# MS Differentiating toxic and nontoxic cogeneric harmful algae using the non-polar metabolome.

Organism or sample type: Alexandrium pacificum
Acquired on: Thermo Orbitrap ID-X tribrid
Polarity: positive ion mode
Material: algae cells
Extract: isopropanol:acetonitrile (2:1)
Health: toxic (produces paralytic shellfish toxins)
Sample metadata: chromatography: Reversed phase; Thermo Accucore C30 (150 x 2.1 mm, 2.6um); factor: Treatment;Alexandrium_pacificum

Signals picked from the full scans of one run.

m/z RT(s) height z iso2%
930.746 447 6.8e5 - -
893.663 447 6.4e5 - -
866.781 448 3.5e6 1 17
958.786 448 2.7e6 1 -
938.781 448 2.5e6 - -
1461.185 448 1.0e6 1 41
670.635 448 7.3e5 - -
936.859 448 6.7e5 - -
1494.077 448 5.7e5 1 -
950.760 448 6.0e5 - -
836.713 448 5.6e5 - -
1567.038 449 4.4e6 1 58
1068.802 449 4.0e6 1 36
1018.786 449 2.6e6 1 -
1544.093 449 2.0e6 1 51
788.656 449 8.2e5 1 -
884.771 450 3.7e6 1 19
786.734 450 3.3e6 1 19
873.839 450 2.8e6 1 23
898.786 450 2.0e6 1 -
887.854 450 2.0e6 1 25
819.648 450 1.5e6 1 -
1076.865 450 1.3e6 1 28
808.739 450 1.3e6 1 -
1020.880 450 8.7e5 1 -
764.677 450 3.1e6 1 13
940.797 450 2.2e6 1 -
1062.849 450 1.9e6 1 35
997.726 450 1.7e6 1 28
950.802 450 1.2e6 1 28
1020.802 450 1.1e6 1 25
1431.000 450 9.8e5 1 51
842.724 450 9.0e5 - -
822.755 450 8.7e5 1 -
792.687 450 8.7e5 1 -
734.588 450 8.4e5 1 -
810.698 450 8.3e5 1 -
1034.896 450 6.4e5 1 -
834.755 450 6.3e5 - -
1393.122 450 6.0e5 1 -
1591.175 451 1.3e6 1 75
937.870 452 4.6e6 1 19
897.694 452 1.4e6 - -
1419.138 452 8.2e5 1 -
961.863 452 6.4e5 - -
878.723 452 3.4e6 1 15
962.817 452 2.8e6 1 -
976.833 452 1.9e6 1 -
1765.429 452 1.4e6 1 95
1791.443 452 6.2e5 1 -
1012.833 453 3.7e6 1 31
1815.444 453 1.1e6 1 80
972.802 453 8.1e5 - -
928.739 453 4.0e6 1 -
1026.848 453 2.7e6 1 -
890.781 453 2.7e6 1 -
945.774 453 2.1e6 1 -
1444.062 453 1.7e6 1 46
1044.802 453 1.3e6 1 -
1451.402 453 1.1e6 1 -
173.448 453 8.9e5 - -
948.859 453 8.4e5 1 -
869.721 453 8.0e5 1 -
1841.460 453 7.1e5 1 77
960.859 453 7.1e5 - -
1847.418 453 5.8e5 - -
1470.077 454 2.5e6 1 59
1689.397 454 2.0e6 1 74
934.843 454 1.6e6 1 -
980.770 454 1.5e6 1 33
1639.381 454 1.2e6 1 62
840.765 454 1.2e6 1 32
845.721 454 1.2e6 1 -
1716.416 454 1.1e6 - -
839.753 454 8.2e5 - -
900.795 454 6.0e5 - -
1291.407 454 5.9e5 1 55
818.723 455 4.1e6 1 21
848.734 455 1.3e6 1 29
1739.412 455 1.1e6 1 -
1501.216 455 1.1e6 1 46
846.755 455 1.0e6 1 -
1694.353 455 9.3e5 1 63
904.739 455 2.9e6 1 26
1613.366 455 2.0e6 1 58
1475.200 455 1.3e6 1 57
1563.351 455 1.1e6 1 67
930.755 455 9.2e5 1 32
1568.306 455 6.9e5 1 73
954.755 456 2.4e6 1 27
898.786 456 2.1e6 1 -
898.750 456 1.7e6 1 -
1618.322 456 1.4e6 1 71
1663.382 456 1.2e6 1 76
829.711 456 1.0e6 - -
1638.369 456 6.8e5 - -
1587.350 456 6.3e5 1 -
1109.857 456 5.6e5 - -
884.770 456 3.4e6 1 16
868.739 456 2.5e6 1 26
802.692 456 2.3e6 1 -
726.661 456 2.0e6 1 13
819.648 456 1.4e6 1 -
752.677 456 1.2e6 1 -
1407.138 457 2.8e6 1 46
866.781 457 1.8e6 1 21
812.734 457 1.6e6 1 -
995.789 457 1.2e6 - -
871.737 457 8.9e5 1 -
796.739 457 6.1e5 1 -
1520.094 457 9.7e5 1 58
1459.169 458 2.9e6 1 49
920.771 458 2.7e6 1 -
900.744 458 1.8e6 1 26
1666.399 458 8.2e5 1 -
1672.177 458 5.7e5 1 40
971.780 458 2.9e6 - -
837.839 458 2.4e6 1 24
1515.232 458 2.3e6 1 69
1767.443 458 1.2e6 1 -
1742.432 458 8.6e5 - -
1792.448 458 7.7e5 1 -
1843.476 458 6.3e5 1 -
1038.849 459 3.6e6 1 -
1489.216 459 3.3e6 1 65
823.823 459 3.2e6 1 22
973.726 459 2.5e6 1 -
1052.864 459 2.3e6 1 31
1817.460 459 1.3e6 1 -
996.802 459 1.3e6 1 -
1823.419 459 9.2e5 1 -
999.821 459 7.2e5 - -
1020.802 459 7.0e5 - -
949.805 459 6.8e5 - -
934.787 459 6.1e5 - -
1772.399 459 5.5e5 1 -
1132.854 460 9.7e5 - -
1867.476 460 7.1e5 1 104
1070.817 460 3.2e6 1 35
1458.078 460 1.9e6 1 37
1741.425 460 7.5e5 - -
931.758 460 5.9e5 - -
1496.093 461 1.7e6 1 47
772.649 461 1.4e6 1 -
1120.833 461 1.2e6 1 47
778.692 461 1.1e6 1 -
1484.093 461 9.3e5 1 52
847.679 461 2.7e6 1 15
821.663 462 4.6e6 1 16
1498.410 462 3.2e6 - -
1572.124 462 1.5e6 1 62
1615.382 462 7.2e5 - -
1525.421 462 5.9e5 1 -
926.817 462 4.3e6 1 25
1038.885 462 1.5e6 1 38
828.708 462 1.3e6 - -
1616.386 462 1.3e6 1 -
875.854 462 8.7e5 1 -
881.742 462 8.5e5 - -
874.749 462 8.2e5 1 -
1133.858 462 7.0e5 - -
1433.015 463 4.5e6 1 40
896.771 463 2.6e6 1 -
788.750 463 1.6e6 1 -
1717.429 463 1.6e6 1 99
890.781 463 1.5e6 1 -
1667.412 463 1.3e6 1 61
1546.108 463 1.1e6 1 60
872.770 463 1.0e6 1 -
766.708 463 1.6e6 1 -
940.797 463 1.4e6 1 -
1743.443 463 1.3e6 1 95
798.719 463 8.9e5 1 -
1447.169 463 7.7e5 1 -
767.695 464 4.0e6 - -
1769.458 464 3.0e6 1 105
752.692 464 2.8e6 1 19
1028.864 464 2.5e6 1 30
947.779 464 1.8e6 1 -
960.802 464 1.2e6 1 -
1824.431 464 9.1e5 1 81
1775.418 464 8.4e5 1 -
369.352 464 8.1e5 - -
573.488 464 7.7e5 - -
824.734 464 6.3e5 - -
939.684 464 6.2e5 - -
991.697 464 5.5e5 - -
1641.397 464 1.4e6 1 101
173.448 464 1.0e6 - -
682.613 464 1.0e6 1 -
1793.459 464 7.8e5 1 -
1874.446 464 7.7e5 1 101
1583.335 464 7.4e5 1 68
1064.864 465 4.3e6 1 29
997.795 465 3.6e6 1 -
902.760 465 3.4e6 1 23
974.817 465 2.1e6 1 -
1845.490 465 1.6e6 1 72
1022.817 465 1.4e6 1 -
949.726 465 1.3e6 1 -
